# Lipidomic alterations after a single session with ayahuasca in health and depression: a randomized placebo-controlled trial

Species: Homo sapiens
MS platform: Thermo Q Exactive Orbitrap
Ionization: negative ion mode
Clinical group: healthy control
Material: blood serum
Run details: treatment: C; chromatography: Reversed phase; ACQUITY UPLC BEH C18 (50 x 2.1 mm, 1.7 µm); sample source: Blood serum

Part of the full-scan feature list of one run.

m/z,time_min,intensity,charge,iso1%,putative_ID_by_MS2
146.9659,2.00,2.3e7,-,-,
119.9470,2.00,1.4e6,-,-,
277.2173,2.08,9.2e5,1,21,
227.2016,2.18,3.3e6,1,14,C14H27O2-
327.2329,2.23,1.0e6,1,21,
156.9907,2.32,4.7e6,1,4,
253.2173,2.45,3.2e6,1,17,
303.2329,2.65,2.0e6,1,23,
374.8945,2.65,6.8e5,-,-,
205.1598,2.75,8.9e5,1,18,
232.9246,2.77,5.5e6,-,-,
292.8915,2.82,1.7e6,-,-,
279.2329,2.95,1.3e7,1,19,
361.2361,2.96,5.2e5,1,29,
292.9459,3.00,5.9e5,-,-,
233.9242,3.05,8.5e5,-,-,
234.9214,3.05,5.5e5,-,-,
310.9021,3.06,1.8e6,-,-,
370.8687,3.06,8.1e5,-,-,
361.1872,3.14,6.4e6,1,19,
301.1660,3.14,6.3e6,1,14,
209.9690,3.21,5.6e5,-,-,
167.9317,3.22,3.6e6,-,-,
270.9261,3.29,5.8e5,-,-,
235.9535,3.33,1.1e6,-,-,
286.9120,3.34,2.0e6,-,-,
208.9346,3.35,1.9e6,-,-,
238.9895,3.43,6.7e5,1,7,
352.9290,3.43,6.3e5,-,-,
201.0255,3.44,2.5e7,1,10,
236.9922,3.44,4.1e6,-,-,
283.0286,3.44,2.3e6,-,-,
359.0147,3.44,2.0e6,1,19,
187.0098,3.44,8.6e5,-,-,
237.9924,3.44,6.6e5,1,13,
216.9919,3.44,4.8e5,-,-,
218.0063,3.45,4.9e6,1,16,
300.0095,3.45,5.0e5,-,-,
254.9486,3.46,2.2e6,-,-,
220.9959,3.46,1.5e6,-,-,
374.9921,3.47,2.7e6,-,-,
456.9954,3.50,7.7e5,-,-,
210.9317,3.62,7.4e5,-,-,
288.9090,3.73,8.7e5,-,-,
391.9082,3.74,9.2e5,-,-,
313.9309,3.76,2.5e6,-,-,
361.2596,3.81,1.5e6,1,21,C19H37O6-
337.2360,3.93,8.9e5,1,23,
255.2329,3.94,2.6e7,1,17,
351.2207,3.94,1.0e6,1,17,
364.8891,3.95,6.0e5,-,-,
281.2486,4.41,2.9e7,1,19,
363.2517,4.41,1.2e6,1,20,
377.2363,4.41,1.1e6,1,22,
269.2487,4.90,1.1e6,1,20,
169.9288,5.12,1.2e6,-,-,
375.1848,5.17,1.2e6,1,24,
112.9857,5.18,7.3e5,-,-,
602.3464,5.19,6.0e5,1,32,
389.2911,5.22,6.8e6,1,23,
695.3121,5.22,4.6e6,1,41,
365.2463,5.22,4.8e5,1,27,
390.3123,5.28,5.2e5,-,-,
540.3211,5.41,5.6e5,-,-,
353.0138,5.42,8.1e5,1,28,
441.2630,5.44,1.1e7,1,27,
124.9914,5.44,1.8e6,-,-,
470.2799,5.44,9.8e5,1,33,
537.3467,5.44,8.6e5,1,38,
317.0369,5.44,7.8e5,-,-,
389.2911,5.45,1.9e8,1,24,
365.2464,5.45,1.9e7,1,20,
375.2754,5.45,4.3e6,1,21,
489.2476,5.46,8.1e5,1,30,
380.0327,5.46,6.9e5,1,26,
519.2790,5.49,8.8e5,-,-,
167.9317,5.60,3.3e6,-,-,
578.3464,5.61,2.3e6,1,34,
283.2643,5.82,2.8e7,1,19,
365.2672,5.82,8.9e5,1,23,
391.9082,5.82,5.2e5,-,-,
379.2521,5.83,1.1e6,1,20,
313.9310,6.04,1.5e6,-,-,
146.9659,6.13,1.9e7,-,-,
554.3463,6.38,8.4e5,1,29,
169.9288,6.77,1.1e6,-,-,
221.0666,6.88,4.9e5,-,-,
636.3494,7.02,5.1e5,1,37,
554.3463,7.03,7.9e6,1,29,
417.3222,7.09,3.8e6,1,27,C23H45O6-
580.3620,7.25,1.4e6,1,32,
441.2631,7.45,9.1e6,1,29,
489.2478,7.45,1.0e6,1,33,
618.2987,7.45,4.9e5,1,47,
540.3212,7.46,6.1e5,1,39,
417.3224,7.48,1.1e8,1,25,
393.2780,7.48,1.2e7,1,24,
403.3066,7.48,2.7e6,1,28,
353.0138,7.48,6.7e5,1,28,
420.2970,7.48,5.2e5,-,-,
112.9857,7.49,1.3e6,-,-,
519.2791,7.49,1.2e6,-,-,
141.0170,7.54,3.6e7,-,-,
546.2591,8.06,2.1e6,-,-,
845.6118,8.07,5.4e5,-,-,
547.2613,8.09,8.4e5,-,-,
311.2955,8.12,6.3e5,1,27,
471.2817,8.17,6.5e5,-,-,
519.2400,8.19,1.3e6,-,-,
761.5815,8.20,1.0e6,-,-,
857.5193,8.23,5.7e5,1,33,
470.2798,8.28,2.2e6,-,-,
520.2414,8.28,5.3e5,-,-,
521.2371,8.29,6.2e5,-,-,
844.6082,8.31,1.0e6,-,-,PC 36:2; C44H84NO8P [M+CH3COO]-
112.9857,8.38,1.9e6,-,-,
279.2330,8.40,6.0e5,-,-,
437.2766,8.42,5.1e5,-,-,
506.2432,8.44,7.3e5,1,34,
443.2473,8.45,5.0e6,1,33,
479.2244,8.45,1.1e6,1,34,
503.2136,8.45,7.7e5,1,45,
281.2487,8.50,7.4e5,-,-,
544.2866,8.55,9.3e5,-,-,
459.3282,8.58,5.0e5,-,-,
661.5259,8.61,1.2e6,1,45,
684.5974,8.62,5.0e5,-,-,
445.3536,8.67,3.1e6,1,25,
365.2664,8.67,6.8e5,1,26,
141.0169,8.68,4.5e7,-,-,
465.2731,8.69,1.8e6,1,34,
683.5943,8.70,9.9e5,-,-,
389.3094,8.72,1.0e7,1,27,
547.3130,8.73,7.4e5,1,36,
465.3075,8.74,2.8e8,1,34,
468.2819,8.74,3.9e7,1,29,
441.2632,8.74,3.0e7,1,24,
591.2800,8.74,5.5e6,1,41,
519.2791,8.74,4.8e6,1,26,
543.2849,8.74,2.7e6,-,-,
489.2474,8.74,1.8e6,1,34,
689.5581,8.74,1.7e6,1,52,
396.3479,8.74,1.2e6,1,31,
670.2976,8.74,5.7e5,-,-,
640.2659,8.74,5.7e5,-,-,
372.3039,8.74,5.5e5,-,-,
531.2850,8.74,5.1e5,1,45,
445.2579,8.74,5.1e5,-,-,
465.0405,8.74,5.0e5,-,-,
496.3128,8.75,8.1e5,-,-,
639.2643,8.75,7.8e5,-,-,
585.3313,8.75,6.0e5,-,-,
375.2936,8.75,5.1e5,-,-,
405.2862,8.76,7.5e6,-,-,
407.2824,8.76,6.2e5,-,-,
885.5504,8.78,6.9e6,1,56,
468.3082,8.78,4.4e6,-,-,
580.3395,8.80,5.3e5,1,32,
406.2891,8.81,2.0e6,-,-,
494.3415,8.81,1.7e6,-,-,
669.2961,8.81,1.3e6,-,-,
483.2637,8.81,9.3e5,-,-,
517.2656,8.81,8.6e5,1,44,
603.2511,8.81,8.1e5,1,41,
861.5504,8.82,2.0e6,1,51,PI 36:2; C45H83O13P [M-H]-
853.5898,8.82,6.6e5,-,-,
543.2296,8.90,6.7e5,-,-,
465.2631,8.91,5.9e5,-,-,
451.2921,8.92,1.7e7,-,-,
493.3387,8.92,4.7e6,-,-,
555.3031,8.92,2.3e6,-,-,
465.3419,8.99,1.9e6,-,-,
887.5661,9.01,1.0e6,1,65,PI 38:3; C47H85O13P [M-H]-
452.2950,9.03,4.8e6,-,-,
564.3441,9.03,2.7e6,1,34,
465.3518,9.03,8.6e5,-,-,
507.4779,9.03,4.8e5,1,44,
469.3115,9.04,6.3e5,-,-,
465.0404,9.04,4.9e5,-,-,
465.3353,9.08,1.3e6,-,-,
453.2880,9.08,1.2e6,-,-,
557.3003,9.08,5.6e5,-,-,
509.3540,9.08,4.8e5,-,-,
539.3251,9.09,7.0e5,-,-,
615.3242,9.10,9.5e6,1,46,
465.2799,9.10,1.3e6,-,-,
601.3088,9.10,8.3e5,-,-,
618.3246,9.10,7.3e5,-,-,
556.3044,9.11,1.0e6,-,-,
339.3266,9.16,4.8e5,-,-,
617.3231,9.19,1.9e6,-,-,
865.5798,9.21,6.4e5,-,-,
864.5761,9.28,1.2e6,-,-,PC 38:6; C46H80NO8P [M+CH3COO]-
509.3558,9.50,5.5e5,-,-,
141.0170,9.51,3.6e7,-,-,
167.9317,9.72,1.1e6,-,-,
146.9660,9.75,8.3e6,-,-,
582.3778,9.99,3.0e6,1,33,LPC 18:0; C26H54NO7P [M+CH3COO]-
667.6000,9.99,2.9e6,1,46,
670.5746,9.99,1.2e6,1,46,
